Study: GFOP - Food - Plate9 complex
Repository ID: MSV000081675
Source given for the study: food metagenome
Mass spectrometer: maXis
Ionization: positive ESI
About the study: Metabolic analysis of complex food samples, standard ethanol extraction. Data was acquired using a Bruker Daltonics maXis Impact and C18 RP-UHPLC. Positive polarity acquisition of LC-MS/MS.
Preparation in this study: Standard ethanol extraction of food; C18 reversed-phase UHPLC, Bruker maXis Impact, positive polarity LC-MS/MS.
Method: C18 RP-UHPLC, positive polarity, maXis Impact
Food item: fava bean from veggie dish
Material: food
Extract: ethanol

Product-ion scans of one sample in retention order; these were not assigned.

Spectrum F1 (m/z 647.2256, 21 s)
143.0565; 999
144.0405; 147
145.0468; 15
305.1093; 964
306.1100; 139
307.1101; 18
343.0648; 20

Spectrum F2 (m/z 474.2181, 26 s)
86.0971; 453
127.0396; 38
132.1018; 999
133.0616; 57
133.1052; 104
145.0492; 25
153.0532; 27
195.0658; 40
212.0933; 35
289.0885; 56

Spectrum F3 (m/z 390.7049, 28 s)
110.0720; 305
129.1042; 152
136.0623; 109
143.0550; 368
169.0713; 467
181.0731; 320
186.1235; 119
199.0828; 450
227.0774; 999
234.1239; 106

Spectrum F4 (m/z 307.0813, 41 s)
110.0708; 61
135.0427; 43
139.0388; 999
140.0434; 59
143.0560; 574
144.0404; 37
159.0437; 54
163.0399; 167
177.0555; 65
195.0646; 50

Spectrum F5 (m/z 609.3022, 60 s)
127.0407; 53
146.0602; 52
179.0381; 50
188.0704; 999
189.0758; 132
205.0974; 337
206.0986; 53
287.0516; 50
425.0887; 29
427.1953; 87

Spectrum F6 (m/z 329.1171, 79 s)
86.0060; 41
149.0583; 71
163.0560; 43
180.0845; 185
208.0796; 535
209.0825; 51
226.0898; 999
227.0941; 106
228.0850; 49
254.0858; 88

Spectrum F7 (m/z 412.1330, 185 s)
144.0404; 45
165.0144; 521
166.0210; 161
181.9883; 28
199.9971; 41
218.0063; 104
236.0178; 75
269.0990; 50
298.1235; 22
412.1321; 999

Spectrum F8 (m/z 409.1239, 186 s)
144.0395; 217
165.0142; 999
166.0214; 185
181.9854; 159
199.9964; 208
218.0076; 340
236.0179; 315
269.0996; 147
302.0664; 90
320.0763; 92

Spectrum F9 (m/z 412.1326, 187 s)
114.1050; 56
123.0561; 178
139.0375; 45
165.0134; 622
166.0213; 161
203.0548; 39
241.0035; 36
269.0972; 103
395.1074; 43
412.1348; 999

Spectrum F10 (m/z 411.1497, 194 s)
143.0562; 112
164.0304; 999
165.0372; 273
166.0386; 18
181.0002; 17
199.0146; 47
217.0242; 61
235.0347; 42
409.1841; 28
411.1490; 683

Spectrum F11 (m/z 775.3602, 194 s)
143.0563; 999
144.0585; 50
229.1068; 12
305.1089; 28
389.1667; 773
390.1697; 121
391.1723; 14

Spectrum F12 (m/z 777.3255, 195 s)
143.0563; 999
144.0586; 54
229.1066; 11
305.1097; 28
389.1665; 743
390.1694; 134
391.1716; 20

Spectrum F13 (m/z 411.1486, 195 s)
143.0554; 115
164.0302; 999
165.0376; 224
166.0432; 20
199.0125; 39
207.0512; 21
217.0234; 53
235.0345; 37
409.1847; 14
411.1489; 626

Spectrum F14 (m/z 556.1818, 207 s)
144.0423; 34
146.0613; 35
288.0866; 42
302.1027; 89
388.1389; 515
389.1430; 94
427.1603; 38
470.1433; 80
471.1548; 34
556.1818; 999

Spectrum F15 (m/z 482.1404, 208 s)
117.0343; 48
144.0406; 31
145.0287; 404
146.0321; 30
149.0591; 66
177.0542; 999
178.0583; 126
179.0614; 18
275.1393; 23
321.0852; 17

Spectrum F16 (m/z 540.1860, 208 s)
165.0914; 28
288.0872; 72
302.1032; 158
303.1086; 25
374.1184; 27
388.1387; 761
389.1434; 192
390.1435; 44
454.1469; 51
540.1862; 999

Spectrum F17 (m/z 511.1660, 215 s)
119.0507; 20
143.0565; 999
144.0598; 61
147.0435; 41
175.0390; 239
207.0654; 540
208.0692; 81
258.1235; 58
305.1099; 73
351.1053; 26

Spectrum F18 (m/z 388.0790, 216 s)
85.0288; 33
135.0795; 20
143.0561; 399
144.0584; 25
180.0208; 999
181.0244; 100
182.0181; 276
226.0267; 212
227.0296; 24
228.0254; 48

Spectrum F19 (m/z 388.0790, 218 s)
85.0284; 48
97.0285; 31
135.0802; 60
143.0561; 937
144.0580; 38
180.0208; 999
181.0233; 113
182.0181; 252
226.0261; 163
228.0261; 38

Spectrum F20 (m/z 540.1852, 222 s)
251.1162; 19
270.0753; 21
288.0876; 39
302.1020; 107
303.1057; 25
388.1399; 501
389.1429; 124
454.1507; 44
455.1526; 24
540.1863; 999

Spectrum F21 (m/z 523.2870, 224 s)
120.0807; 332
129.1044; 370
133.0850; 377
141.1053; 318
143.0542; 999
166.0896; 489
177.1000; 293
279.1693; 293
354.2182; 391
425.2481; 314

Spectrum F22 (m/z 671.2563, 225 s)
114.1029; 999
115.1046; 78
165.0540; 28
251.1508; 43
317.1035; 59
567.2423; 296
568.2466; 122
569.2490; 21
623.0225; 36
671.2550; 75

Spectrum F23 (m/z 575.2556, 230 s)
143.0564; 999
144.0585; 90
173.1307; 96
201.1214; 88
215.1397; 59
243.1339; 108
287.0554; 244
326.1745; 68
344.1792; 48
575.2592; 48

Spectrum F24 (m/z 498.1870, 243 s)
95.0609; 160
96.0652; 37
143.0577; 82
164.0710; 250
244.1058; 76
258.1233; 999
259.1253; 169
302.1128; 45
380.1624; 80
381.1636; 45

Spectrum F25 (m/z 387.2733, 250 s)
123.0460; 46
145.1028; 71
178.1197; 166
205.1316; 999
206.1367; 87
223.1404; 81
250.0573; 56
271.0618; 155

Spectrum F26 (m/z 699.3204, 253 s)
114.1059; 30
177.0541; 34
271.0642; 38
317.0636; 108
359.1110; 45
519.2531; 133
520.2556; 30
521.2696; 267
522.2798; 91
699.3195; 999

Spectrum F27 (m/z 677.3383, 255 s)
159.1162; 74
177.1282; 69
187.1486; 107
203.1779; 80
253.1942; 97
272.1576; 134
299.1995; 141
301.0711; 999
302.0712; 95
479.2043; 161

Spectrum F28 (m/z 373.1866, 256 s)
141.0569; 95
154.0628; 17
155.0605; 246
156.0636; 34
157.0758; 76
169.0749; 19
181.0755; 26
185.0699; 30
225.0655; 999
226.0687; 116

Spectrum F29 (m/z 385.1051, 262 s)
86.0063; 221
123.0437; 188
155.0702; 226
165.0544; 67
212.0712; 60
250.0529; 90
254.0843; 105
282.0789; 999
283.0815; 113
310.0748; 105

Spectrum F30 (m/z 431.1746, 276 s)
121.1024; 98
177.0082; 81
219.0174; 273
237.0279; 471
261.0272; 271
279.0382; 999
280.0401; 99
287.0522; 100
321.0483; 152
353.1774; 97

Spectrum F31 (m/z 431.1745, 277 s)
164.0712; 154
177.0086; 95
201.0085; 128
219.0166; 244
237.0277; 393
250.1073; 313
251.1117; 104
261.0276; 206
279.0385; 999
287.0553; 155

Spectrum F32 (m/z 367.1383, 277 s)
91.0538; 39
119.0501; 97
127.0386; 81
137.0598; 999
138.0621; 98
139.0375; 117
153.0537; 42
171.0662; 40
181.0503; 59
213.0739; 111

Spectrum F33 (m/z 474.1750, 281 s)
189.1626; 58
201.0077; 82
219.0180; 185
237.0292; 296
255.0420; 53
261.0279; 172
279.0380; 999
280.0420; 94
321.0525; 114
389.0352; 80

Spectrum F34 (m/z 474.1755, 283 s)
121.1017; 119
137.0973; 89
138.1019; 66
177.0073; 70
201.0119; 71
219.0186; 163
237.0271; 284
261.0279; 185
279.0396; 999
280.0415; 87

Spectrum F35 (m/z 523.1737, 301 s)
121.0648; 999
122.0678; 114
164.0703; 89
165.0545; 99
208.0419; 81
236.0373; 70
282.0799; 184
325.0858; 139
330.0963; 152
450.1540; 189

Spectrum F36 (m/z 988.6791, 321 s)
86.0972; 874
143.1196; 288
260.1248; 263
950.4224; 215
950.9189; 222
971.4303; 268
980.1813; 223
980.6813; 224
986.9302; 529
987.1756; 999

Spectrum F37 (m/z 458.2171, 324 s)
121.0636; 70
124.1119; 259
142.1198; 64
164.0705; 211
238.1443; 84
264.1227; 103
278.1378; 999
279.1397; 159
291.1045; 67
384.1764; 90

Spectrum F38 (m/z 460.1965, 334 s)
137.0589; 41
150.0524; 18
164.0706; 226
165.0761; 46
250.1093; 66
251.1093; 17
264.1227; 999
265.1270; 185
386.1589; 78
387.1655; 44

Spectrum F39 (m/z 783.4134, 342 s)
175.1469; 13
184.0744; 101
272.2485; 13
465.1718; 14
637.3626; 20
783.4118; 999

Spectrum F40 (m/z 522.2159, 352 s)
95.0863; 156
109.1003; 104
137.0964; 999
147.1180; 62
162.0226; 128
165.0901; 84
190.0163; 79
241.1969; 200
269.1906; 151
297.1849; 71

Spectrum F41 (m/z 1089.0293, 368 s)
507.1355; 999
508.1317; 305

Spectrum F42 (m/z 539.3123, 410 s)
104.1073; 274
123.0540; 89
133.0627; 66
146.9813; 83
184.0730; 117
337.2755; 205
439.2125; 51
483.2475; 999
484.2523; 176
537.3044; 115

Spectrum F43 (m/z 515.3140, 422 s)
104.1072; 329
146.9827; 206
313.2695; 163
459.1802; 52
459.2496; 999
460.2542; 181
478.3368; 129

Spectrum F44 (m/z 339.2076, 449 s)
227.0276; 48
227.0822; 999
228.0859; 124
283.1461; 490
284.1465; 62
337.1053; 71

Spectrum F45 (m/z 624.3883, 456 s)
351.9629; 11
393.9680; 22
415.9694; 14
455.9854; 18
475.9930; 19
477.9873; 35
540.0061; 103
541.0049; 12
558.0186; 39
622.0284; 999

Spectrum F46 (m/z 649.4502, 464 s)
184.0737; 893
337.1060; 78
550.3481; 43
649.4497; 999

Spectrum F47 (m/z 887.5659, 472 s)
184.0762; 102
210.1491; 112
284.1858; 95
341.3076; 318
342.3107; 116
564.4258; 215
622.0261; 149
627.5339; 999
628.5375; 470
629.5434; 99

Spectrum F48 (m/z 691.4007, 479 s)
184.0737; 314
413.1783; 113
519.2917; 136
520.2931; 41
691.4029; 999

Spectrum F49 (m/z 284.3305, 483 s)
115.0555; 62
135.0436; 70
171.0409; 51
201.0552; 108
284.3298; 999

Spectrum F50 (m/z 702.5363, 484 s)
87.0470; 60
89.0606; 209
133.0856; 699
177.1125; 252
184.0732; 999
503.3004; 354
504.3058; 122
563.4345; 64
601.5180; 54
702.5337; 162

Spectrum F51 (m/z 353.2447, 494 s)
81.0689; 27
86.0957; 130
95.0845; 25
124.9991; 255
184.0733; 999
185.0767; 78
266.1750; 57
284.1850; 65

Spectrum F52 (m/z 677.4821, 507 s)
134.0975; 22
184.0747; 158
185.0745; 25
576.5065; 24
675.5546; 30
677.4803; 999

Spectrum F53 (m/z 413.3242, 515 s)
86.0960; 31
125.0012; 32
184.0695; 59
331.2183; 30
335.1815; 50
337.2075; 37
345.2134; 60
363.2195; 125
364.2195; 25
413.3235; 999

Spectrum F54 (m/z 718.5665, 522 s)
124.9990; 21
184.0734; 999
185.0751; 44
306.2788; 141
307.2838; 36
575.5027; 33
575.5314; 26
577.5187; 280
578.5248; 126
579.5233; 28

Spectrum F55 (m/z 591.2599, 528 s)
460.2289; 26
487.2436; 42
505.2245; 30
529.2175; 30
531.2379; 69
532.2436; 59
533.2548; 227
534.2565; 84
589.2448; 253
591.2590; 999

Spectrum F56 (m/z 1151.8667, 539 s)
146.9821; 78
184.0734; 999
599.5012; 105
723.4950; 140
760.5851; 479
761.5883; 240
762.5922; 85
782.5672; 820
783.5732; 329
784.5690; 100

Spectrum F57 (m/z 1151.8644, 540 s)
146.9824; 93
184.0735; 999
599.5051; 67
723.4958; 134
724.5007; 59
760.5853; 440
761.5898; 208
782.5664; 684
783.5695; 269
784.5752; 92

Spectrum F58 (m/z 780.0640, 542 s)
146.9821; 999
164.9925; 74
184.0736; 622
467.2550; 62
577.5195; 480
578.5221; 136
599.5018; 722
600.5050; 255
723.4935; 911
724.4977; 280

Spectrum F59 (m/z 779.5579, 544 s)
86.0968; 59
146.9817; 999
164.9923; 68
184.0735; 473
577.5189; 456
578.5233; 144
599.5007; 739
600.5043; 201
723.4927; 793
724.4963; 260

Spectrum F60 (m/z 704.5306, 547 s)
184.0734; 693
262.2508; 332
280.2631; 460
298.2734; 251
339.2889; 479
506.4572; 187
524.4672; 999
525.4708; 387
542.4758; 474
543.4843; 152

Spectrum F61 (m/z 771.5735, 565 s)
146.9814; 122
184.0733; 999
185.0763; 61
577.5169; 44
599.4995; 77
629.5490; 106
630.5520; 44
723.4965; 74
760.5823; 94
761.5872; 46

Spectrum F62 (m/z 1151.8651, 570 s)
146.9809; 73
184.0730; 999
185.0751; 66
599.4993; 80
723.4922; 162
760.5850; 539
761.5872; 260
762.5909; 66
782.5663; 687
783.5698; 310

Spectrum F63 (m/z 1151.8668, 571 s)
146.9819; 113
184.0732; 999
185.0767; 59
599.5007; 84
723.4923; 149
760.5855; 437
761.5870; 192
782.5657; 624
783.5705; 291
784.5771; 67

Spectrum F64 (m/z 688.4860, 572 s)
117.0924; 114
244.2296; 85
282.2768; 246
447.2957; 106
505.3399; 79
508.4734; 999
509.4704; 318
526.4850; 250
527.4826; 150
563.3762; 120

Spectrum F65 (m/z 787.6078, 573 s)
146.9820; 172
184.0733; 999
185.0756; 55
504.3437; 74
600.5049; 69
601.5086; 67
724.4989; 57
725.5018; 95
783.5697; 69
784.5743; 168

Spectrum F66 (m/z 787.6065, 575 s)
146.9817; 129
184.0735; 999
185.0772; 56
504.3436; 52
600.5054; 44
601.5082; 45
725.5007; 63
783.5681; 41
784.5743; 128
785.5792; 44

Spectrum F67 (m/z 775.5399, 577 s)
146.9812; 47
184.0733; 999
185.0762; 69
261.2199; 47
335.2579; 233
336.2604; 50
337.2697; 31
613.4814; 40
756.5519; 109
757.5532; 42

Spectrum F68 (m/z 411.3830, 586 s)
109.1017; 999
110.1048; 171
125.0006; 102
143.0005; 80
163.0160; 152
174.9902; 85
184.0738; 133
185.0098; 76
189.0054; 208
264.2661; 80

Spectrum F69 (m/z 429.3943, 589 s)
109.1011; 999
124.9978; 267
131.0010; 298
163.0155; 683
174.9903; 382
184.0694; 536
185.0110; 276
189.0054; 644
191.0006; 330
203.0233; 300

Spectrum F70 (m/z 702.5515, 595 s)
121.1003; 101
184.0744; 313
258.2400; 112
264.2661; 124
282.2777; 286
339.2885; 163
522.4859; 999
523.4898; 332
540.4988; 264
541.5035; 105

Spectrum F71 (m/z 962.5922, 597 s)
336.2607; 10
337.2730; 15
681.3447; 56
682.3539; 21
683.3580; 63
684.3618; 16
799.5339; 13
962.5884; 999

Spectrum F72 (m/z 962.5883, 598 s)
184.0740; 119
405.9325; 27
603.5335; 24
681.3382; 63
682.3586; 27
683.3509; 35
760.5794; 43
761.6003; 35
782.5625; 94
962.5889; 999

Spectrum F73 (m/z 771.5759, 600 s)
146.9815; 120
184.0733; 999
185.0763; 66
341.3058; 61
577.5230; 50
599.5016; 62
629.5496; 202
630.5494; 58
723.4890; 68
760.5872; 109

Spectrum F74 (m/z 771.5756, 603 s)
146.9817; 122
184.0731; 999
185.0767; 73
341.3045; 69
599.5016; 67
629.5500; 214
630.5480; 104
723.4945; 72
760.5824; 104
761.5893; 79

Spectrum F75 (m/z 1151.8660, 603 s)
146.9820; 72
184.0735; 999
599.5016; 72
723.4924; 163
724.4955; 65
760.5856; 492
761.5881; 234
782.5666; 679
783.5710; 294
784.5705; 86

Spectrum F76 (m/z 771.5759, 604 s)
146.9816; 91
184.0733; 999
185.0766; 71
341.3032; 65
599.5022; 85
629.5505; 191
630.5545; 75
723.4913; 96
760.5827; 136
761.5902; 101

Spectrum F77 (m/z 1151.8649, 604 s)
146.9819; 92
184.0738; 999
599.5015; 88
723.4926; 175
760.5850; 493
761.5889; 231
762.5915; 60
782.5664; 666
783.5722; 267
784.5759; 68

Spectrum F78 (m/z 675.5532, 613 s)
184.0725; 90
383.3165; 105
419.3152; 53
565.5211; 51
566.5125; 67
575.4974; 84
673.4434; 82
673.7775; 57
675.5526; 999

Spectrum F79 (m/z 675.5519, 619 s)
184.0711; 78
397.3272; 39
411.3435; 51
537.5029; 37
565.5196; 97
566.5237; 37
575.5033; 48
577.5140; 34
673.4790; 32
675.5530; 999

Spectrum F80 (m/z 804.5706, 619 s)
146.9818; 571
184.0734; 999
504.3450; 136
505.3444; 61
603.5335; 242
604.5347; 116
625.5156; 430
626.5189; 135
749.5100; 508
750.5123; 180

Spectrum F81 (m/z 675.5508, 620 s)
369.2961; 31
383.3141; 67
397.3315; 79
405.3025; 37
537.4971; 45
565.5133; 59
566.5198; 42
575.5117; 46
577.5178; 53
675.5524; 999

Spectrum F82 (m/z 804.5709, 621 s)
86.0970; 68
146.9815; 588
184.0734; 999
504.3448; 95
603.5340; 283
604.5369; 103
625.5161; 511
626.5208; 161
749.5095; 503
750.5107; 160

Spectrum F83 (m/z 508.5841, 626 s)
184.0752; 26
242.2818; 28
492.5506; 84
506.5580; 33
508.5789; 999

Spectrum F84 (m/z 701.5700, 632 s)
184.0739; 101
339.2917; 58
397.3299; 106
419.3086; 53
563.5405; 288
564.5446; 91
601.5124; 53
603.5278; 60
698.4509; 58
701.5682; 999

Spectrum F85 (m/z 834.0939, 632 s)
117.0924; 125
175.1337; 130
184.0733; 999
447.2933; 117
505.3359; 195
563.3773; 124
621.4183; 108
649.5199; 106
679.4618; 106
832.5844; 161

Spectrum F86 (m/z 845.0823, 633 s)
117.0908; 46
184.0753; 67
389.2460; 40
505.3344; 48
563.3727; 52
621.4152; 55
675.5469; 96
676.5522; 43
843.5720; 112
845.0822; 999

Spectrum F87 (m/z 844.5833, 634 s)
117.0935; 33
175.1345; 35
184.0739; 96
186.1218; 32
505.3366; 38
563.3757; 37
621.4216; 36
675.5532; 64
782.5572; 33
844.5793; 999

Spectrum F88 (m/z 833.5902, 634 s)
146.9814; 102
175.1348; 122
184.0727; 999
389.2571; 104
563.3792; 84
649.5182; 137
650.5227; 85
679.4590; 92
737.5054; 122
773.5080; 166

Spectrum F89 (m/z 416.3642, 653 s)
95.0863; 26
122.0710; 22
150.0673; 178
151.0753; 999
152.0795; 133
164.0834; 33
177.0927; 76
191.1068; 170
413.4815; 42
416.3640; 245

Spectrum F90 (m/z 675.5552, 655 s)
397.3308; 135
565.5157; 86
577.5162; 137
578.5200; 85
672.6241; 170
672.7847; 198
673.1170; 251
673.4590; 209
673.7901; 123
675.5533; 999

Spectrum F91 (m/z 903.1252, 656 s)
184.0750; 35
186.1271; 34
305.9804; 174
306.9754; 32
447.2911; 36
563.3837; 46
621.4174; 55
737.4996; 43
901.6200; 85
903.1229; 999

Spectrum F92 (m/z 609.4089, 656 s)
280.2622; 83
282.3234; 64
299.3062; 65
310.3129; 86
439.2883; 65
447.2922; 96
609.4094; 999

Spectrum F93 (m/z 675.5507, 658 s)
369.3013; 58
397.3307; 85
565.5234; 66
577.5167; 153
672.6161; 82
672.7803; 356
673.1190; 289
673.4492; 185
673.6180; 79
675.5521; 999

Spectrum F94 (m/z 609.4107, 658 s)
310.3094; 54
563.3759; 46
609.4108; 999

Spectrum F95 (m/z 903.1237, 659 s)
184.0747; 30
305.9789; 182
447.2992; 29
505.3371; 32
621.4160; 30
679.4565; 33
737.5122; 37
795.5482; 32
853.5756; 32
903.1227; 999

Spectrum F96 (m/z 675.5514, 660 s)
419.3118; 49
565.5191; 79
577.5223; 79
578.5191; 45
587.5031; 44
672.6294; 55
672.7849; 172
673.1235; 122
673.4583; 100
675.5533; 999

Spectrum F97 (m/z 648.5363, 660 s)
221.1501; 80
264.2689; 999
265.2729; 102
278.2845; 299
282.2725; 116
318.3132; 50
614.6130; 53
632.6379; 158

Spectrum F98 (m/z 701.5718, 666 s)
397.3306; 94
409.3369; 58
431.3165; 71
563.5234; 47
591.5305; 67
592.5328; 60
603.5368; 65
698.4516; 78
699.4648; 75
701.5656; 999

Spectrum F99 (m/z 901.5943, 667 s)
87.0448; 51
157.1257; 40
305.9794; 70
417.2533; 48
475.2874; 57
591.3818; 55
707.4535; 40
899.1210; 54
899.6094; 54
901.5953; 999

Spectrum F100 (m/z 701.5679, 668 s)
397.3300; 43
409.3313; 76
431.3070; 44
578.5172; 58
591.5316; 64
603.5264; 43
613.5230; 54
698.4561; 54
699.5060; 50
701.5698; 999
